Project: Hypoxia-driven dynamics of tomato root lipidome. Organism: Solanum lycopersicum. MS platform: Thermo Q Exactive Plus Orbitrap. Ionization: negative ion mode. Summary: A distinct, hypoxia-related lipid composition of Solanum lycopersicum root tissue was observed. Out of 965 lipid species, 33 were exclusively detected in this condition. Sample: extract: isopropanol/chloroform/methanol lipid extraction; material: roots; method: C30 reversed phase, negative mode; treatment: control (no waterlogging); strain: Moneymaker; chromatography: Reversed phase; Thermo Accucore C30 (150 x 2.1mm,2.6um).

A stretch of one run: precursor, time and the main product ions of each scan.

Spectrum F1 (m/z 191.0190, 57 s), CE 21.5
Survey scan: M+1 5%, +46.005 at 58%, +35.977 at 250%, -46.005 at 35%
large (> 25 %)	129.018
medium (5–25 %)	57.033, 85.028, 99.007, 102.947, 112.987, 116.920, 146.937, 191.018
small (≤ 5 %)	71.012, 74.054, 83.012, 101.023, 101.933, 115.920, 147.044

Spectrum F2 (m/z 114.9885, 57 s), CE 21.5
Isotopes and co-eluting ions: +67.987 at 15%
large (> 25 %)	99.924
medium (5–25 %)	68.994, 97.930
small (≤ 5 %)	71.049, 83.082, 92.064

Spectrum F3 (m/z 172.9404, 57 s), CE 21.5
large (> 25 %)	57.033, 71.012, 99.007, 112.987, 142.997
medium (5–25 %)	59.012, 69.033, 73.028, 83.012, 85.028, 104.952, 111.007, 111.080, 113.060, 115.002, 129.090, 129.878, 137.023, 155.070
small (≤ 5 %)	72.992, 87.007, 115.919, 116.927, 124.987, 127.075, 154.946

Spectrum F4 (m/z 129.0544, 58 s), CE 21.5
large (> 25 %)	57.033, 61.987, 67.017, 85.028, 113.925, 129.054

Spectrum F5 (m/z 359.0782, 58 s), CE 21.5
large (> 25 %)	61.987, 313.128
medium (5–25 %)	56.084, 134.046, 312.123, 341.121

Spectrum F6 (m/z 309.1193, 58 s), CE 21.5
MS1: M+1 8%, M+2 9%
large (> 25 %)	101.059, 104.952
medium (5–25 %)	82.868, 86.927, 112.984, 125.060, 147.044, 153.990, 241.070, 291.195

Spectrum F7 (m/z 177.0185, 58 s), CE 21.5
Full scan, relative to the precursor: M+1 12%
large (> 25 %)	162.031, 177.018
small (≤ 5 %)	92.927, 105.034, 115.920, 133.028, 133.045, 133.065, 141.924, 142.131

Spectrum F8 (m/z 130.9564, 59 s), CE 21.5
large (> 25 %)	85.064, 100.932, 113.925, 115.919
medium (5–25 %)	59.012, 87.044, 99.924
small (≤ 5 %)	57.023, 69.033, 72.007, 101.059, 103.075, 107.024, 116.919

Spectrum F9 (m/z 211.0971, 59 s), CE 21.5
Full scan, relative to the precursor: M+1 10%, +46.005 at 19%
large (> 25 %)	167.107, 211.097
small (≤ 5 %)	142.997, 168.110, 173.008, 179.034, 193.086

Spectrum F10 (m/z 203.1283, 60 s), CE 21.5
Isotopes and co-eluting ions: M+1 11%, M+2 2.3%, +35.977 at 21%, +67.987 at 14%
large (> 25 %)	171.102
medium (5–25 %)	172.039, 203.129
small (≤ 5 %)	59.011, 172.105

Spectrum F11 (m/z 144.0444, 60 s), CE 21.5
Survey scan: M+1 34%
large (> 25 %)	115.919, 144.044
medium (5–25 %)	100.932
small (≤ 5 %)	99.080, 101.059, 116.927

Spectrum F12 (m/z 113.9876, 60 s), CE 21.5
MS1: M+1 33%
large (> 25 %)	68.994, 69.998, 97.930
medium (5–25 %)	67.992, 113.987

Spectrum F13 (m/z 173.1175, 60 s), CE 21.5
large (> 25 %)	57.033, 59.012, 112.987, 142.997, 173.117
medium (5–25 %)	69.033, 71.012, 99.007, 111.080, 113.059, 127.111, 129.091, 137.023, 155.070
small (≤ 5 %)	72.991, 73.028, 83.012, 85.028, 87.007, 99.924, 100.932, 104.952, 111.007, 115.002, 115.038, 115.075, 115.919, 116.927, 124.987, 127.075, 129.127, 129.878, 144.001, 154.946, 155.106, 171.102

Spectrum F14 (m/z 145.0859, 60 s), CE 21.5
large (> 25 %)	99.080, 100.932, 115.919, 145.086
medium (5–25 %)	70.066, 99.924, 101.059, 116.919
small (≤ 5 %)	59.012, 83.049, 101.932, 116.927

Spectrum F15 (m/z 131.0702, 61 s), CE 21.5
large (> 25 %)	85.064, 99.924, 113.925, 115.919, 131.070
medium (5–25 %)	59.012, 87.044, 100.932
small (≤ 5 %)	53.065, 54.976, 73.028, 100.879, 101.059, 103.075, 116.919

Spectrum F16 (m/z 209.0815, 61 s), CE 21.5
large (> 25 %)	149.023
medium (5–25 %)	70.071, 137.023, 142.997, 163.020, 173.008, 209.078
small (≤ 5 %)	70.075, 99.007

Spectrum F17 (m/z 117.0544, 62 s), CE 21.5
large (> 25 %)	99.924
medium (5–25 %)	59.012, 71.049, 73.028, 100.924, 117.054

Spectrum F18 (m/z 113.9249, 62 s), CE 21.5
large (> 25 %)	68.994, 69.998, 113.925
medium (5–25 %)	97.930
small (≤ 5 %)	77.057, 77.095, 111.136

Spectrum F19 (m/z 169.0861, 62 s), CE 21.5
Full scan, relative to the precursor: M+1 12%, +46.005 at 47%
large (> 25 %)	125.096, 169.086
medium (5–25 %)	71.049, 125.060
small (≤ 5 %)	97.065, 101.060, 126.099, 134.046, 134.894, 141.091, 154.009

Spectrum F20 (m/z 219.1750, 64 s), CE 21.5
large (> 25 %)	219.175
medium (5–25 %)	99.007, 112.987, 129.018, 173.008, 173.117
small (≤ 5 %)	57.033, 59.012, 71.012, 73.028, 85.028, 111.007, 142.997, 145.013, 172.957, 175.111, 186.887, 195.206

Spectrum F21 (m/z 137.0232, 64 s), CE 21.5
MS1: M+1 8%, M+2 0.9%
large (> 25 %)	137.023
small (≤ 5 %)	93.033, 108.020

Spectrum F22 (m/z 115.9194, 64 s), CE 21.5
large (> 25 %)	115.919
medium (5–25 %)	99.924
small (≤ 5 %)	70.371

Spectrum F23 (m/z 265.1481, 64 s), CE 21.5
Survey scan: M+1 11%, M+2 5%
large (> 25 %)	265.148
small (≤ 5 %)	96.958

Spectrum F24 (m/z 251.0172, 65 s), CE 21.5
large (> 25 %)	112.984
medium (5–25 %)	68.994, 99.007, 129.018, 173.008, 194.094, 207.138
small (≤ 5 %)	57.033, 85.028, 111.007, 137.023, 165.091

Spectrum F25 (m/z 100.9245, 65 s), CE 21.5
large (> 25 %)	100.924
small (≤ 5 %)	83.929

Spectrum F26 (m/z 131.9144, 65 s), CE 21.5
large (> 25 %)	99.924, 115.919
medium (5–25 %)	100.932

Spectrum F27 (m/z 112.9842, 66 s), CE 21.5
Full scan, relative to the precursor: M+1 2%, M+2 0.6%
large (> 25 %)	68.994
medium (5–25 %)	112.984

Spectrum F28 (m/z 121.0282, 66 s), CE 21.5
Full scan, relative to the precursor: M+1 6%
large (> 25 %)	121.028
small (≤ 5 %)	120.985

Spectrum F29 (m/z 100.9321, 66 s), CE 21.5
large (> 25 %)	100.932
medium (5–25 %)	68.982
small (≤ 5 %)	68.986

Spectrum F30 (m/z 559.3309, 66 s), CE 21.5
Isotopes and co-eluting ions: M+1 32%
large (> 25 %)	265.148
small (≤ 5 %)	69.175, 69.179

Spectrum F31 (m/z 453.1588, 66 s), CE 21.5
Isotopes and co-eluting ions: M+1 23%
large (> 25 %)	115.919, 158.974
medium (5–25 %)	70.088, 100.932
small (≤ 5 %)	112.984

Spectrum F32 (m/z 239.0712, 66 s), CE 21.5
large (> 25 %)	93.033, 195.138, 239.071
medium (5–25 %)	154.062, 223.028
small (≤ 5 %)	101.059, 151.112, 167.143, 182.057, 195.175

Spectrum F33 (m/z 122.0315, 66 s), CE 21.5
large (> 25 %)	122.031
small (≤ 5 %)	94.028, 109.149

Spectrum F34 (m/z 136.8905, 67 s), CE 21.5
large (> 25 %)	136.890
small (≤ 5 %)	93.033

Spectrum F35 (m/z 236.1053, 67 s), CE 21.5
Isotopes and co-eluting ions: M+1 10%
large (> 25 %)	236.105
small (≤ 5 %)	99.924, 192.115, 207.946, 218.094

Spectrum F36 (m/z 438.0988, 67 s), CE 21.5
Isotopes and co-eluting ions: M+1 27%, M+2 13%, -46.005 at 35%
large (> 25 %)	99.924, 115.919, 144.922, 393.101
medium (5–25 %)	70.056, 100.932, 116.927, 171.946, 320.072, 358.088
small (≤ 5 %)	70.060, 112.984, 314.099

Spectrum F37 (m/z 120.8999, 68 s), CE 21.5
large (> 25 %)	70.235
medium (5–25 %)	120.900

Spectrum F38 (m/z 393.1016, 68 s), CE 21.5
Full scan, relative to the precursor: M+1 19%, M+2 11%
large (> 25 %)	393.101
medium (5–25 %)	171.946
small (≤ 5 %)	69.888, 69.892, 99.924, 100.925, 116.927, 154.944, 172.953, 320.073, 321.076, 336.032, 375.090

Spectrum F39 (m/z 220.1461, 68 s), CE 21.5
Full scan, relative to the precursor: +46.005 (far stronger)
large (> 25 %)	220.146
small (≤ 5 %)	69.033, 71.049, 121.028, 134.036, 149.096, 177.091

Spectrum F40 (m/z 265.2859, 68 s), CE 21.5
large (> 25 %)	96.958
